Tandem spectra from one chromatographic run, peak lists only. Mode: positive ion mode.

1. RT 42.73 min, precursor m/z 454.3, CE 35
"Peak m/z","norm. int."
"313.3","767"
"393.2","52"
"436.2","999"

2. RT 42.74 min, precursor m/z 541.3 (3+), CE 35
"Peak m/z","norm. int."
"491.6","117"
"498.0","41"
"509.9","85"
"525.7","56"
"680.2","62"
"736.8","999"
"737.5","65"

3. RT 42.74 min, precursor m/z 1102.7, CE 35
"Peak m/z","norm. int."
"339.2","110"
"372.3","39"
"391.3","34"
"485.3","271"
"486.2","192"
"487.3","49"
"504.3","55"
"536.3","34"
"599.3","63"
"607.3","59"
"608.3","109"
"632.2","34"
"647.3","319"
"648.3","315"
"665.4","938"
"666.3","999"
"745.4","32"
"746.4","55"
"835.4","32"
"892.4","164"
"893.4","123"
"971.5","98"
"989.5","83"
"1043.4","82"
"1044.5","296"
"1074.5","50"
"1083.8","143"
"1084.7","431"

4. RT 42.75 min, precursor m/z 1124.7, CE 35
"Peak m/z","norm. int."
"994.7","35"
"995.7","79"
"1038.7","34"
"1065.8","451"
"1066.7","999"
"1096.7","49"
"1105.7","65"
"1106.7","275"

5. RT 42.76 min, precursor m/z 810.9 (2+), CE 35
"Peak m/z","norm. int."
"308.2","59"
"439.3","31"
"456.3","47"
"538.3","54"
"665.8","68"
"666.6","84"
"671.1","37"
"680.1","862"
"680.9","99"
"722.7","272"
"727.6","66"
"736.4","999"
"737.1","859"
"780.6","32"
"788.1","284"
"789.0","66"
"793.3","141"
"794.2","53"
"801.7","88"
"994.4","66"
"1065.5","129"
"1066.6","66"
"1164.6","303"
"1165.5","162"
"1221.5","144"
"1222.6","58"

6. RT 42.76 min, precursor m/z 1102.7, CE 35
"Peak m/z","norm. int."
"339.2","71"
"391.2","40"
"485.3","218"
"486.3","148"
"487.3","43"
"504.3","49"
"598.3","38"
"607.3","83"
"608.3","31"
"647.3","269"
"648.3","126"
"665.3","999"
"666.4","495"
"745.5","35"
"834.4","50"
"874.4","32"
"891.4","75"
"892.4","149"
"971.6","41"
"988.6","32"
"1043.4","115"
"1044.5","111"
"1083.6","207"
"1084.6","277"

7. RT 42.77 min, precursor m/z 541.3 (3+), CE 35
"Peak m/z","norm. int."
"491.6","131"
"498.1","34"
"510.1","85"
"526.0","51"
"680.3","47"
"736.8","999"
"737.5","90"

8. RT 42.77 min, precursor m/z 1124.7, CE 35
"Peak m/z","norm. int."
"994.6","32"
"995.7","72"
"1065.6","400"
"1066.6","999"
"1096.6","30"
"1105.6","93"
"1106.6","274"

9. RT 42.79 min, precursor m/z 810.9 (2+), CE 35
"Peak m/z","norm. int."
"308.3","37"
"538.4","40"
"665.9","114"
"666.5","97"
"680.1","778"
"680.9","90"
"722.7","193"
"728.1","56"
"736.4","999"
"737.0","719"
"780.2","38"
"788.1","223"
"788.9","45"
"793.2","162"
"794.0","54"
"801.9","61"
"994.4","50"
"995.4","36"
"1065.5","148"
"1066.6","41"
"1164.6","261"
"1165.5","173"
"1166.6","36"
"1221.6","109"
"1222.6","84"

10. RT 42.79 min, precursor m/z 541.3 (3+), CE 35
"Peak m/z","norm. int."
"491.4","140"
"498.1","44"
"509.9","98"
"526.1","45"
"582.9","34"
"679.8","38"
"736.7","999"
"737.4","95"

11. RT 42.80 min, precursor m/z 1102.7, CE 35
"Peak m/z","norm. int."
"339.2","97"
"372.3","55"
"391.3","54"
"485.4","232"
"486.3","238"
"487.3","51"
"504.4","78"
"505.2","37"
"514.3","44"
"537.3","34"
"607.4","76"
"608.5","107"
"632.7","51"
"647.4","257"
"648.4","243"
"665.3","939"
"666.4","999"
"746.3","47"
"834.3","62"
"892.4","130"
"893.5","45"
"971.5","97"
"989.4","51"
"1043.3","36"
"1044.5","290"
"1074.6","52"
"1083.8","106"
"1084.6","440"

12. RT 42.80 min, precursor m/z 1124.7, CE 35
"Peak m/z","norm. int."
"994.6","74"
"995.6","61"
"1037.6","31"
"1065.6","999"
"1066.6","894"
"1096.7","38"
"1105.7","210"
"1106.6","231"

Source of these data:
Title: Comparison of leaf metabolites among spinach varieties 2
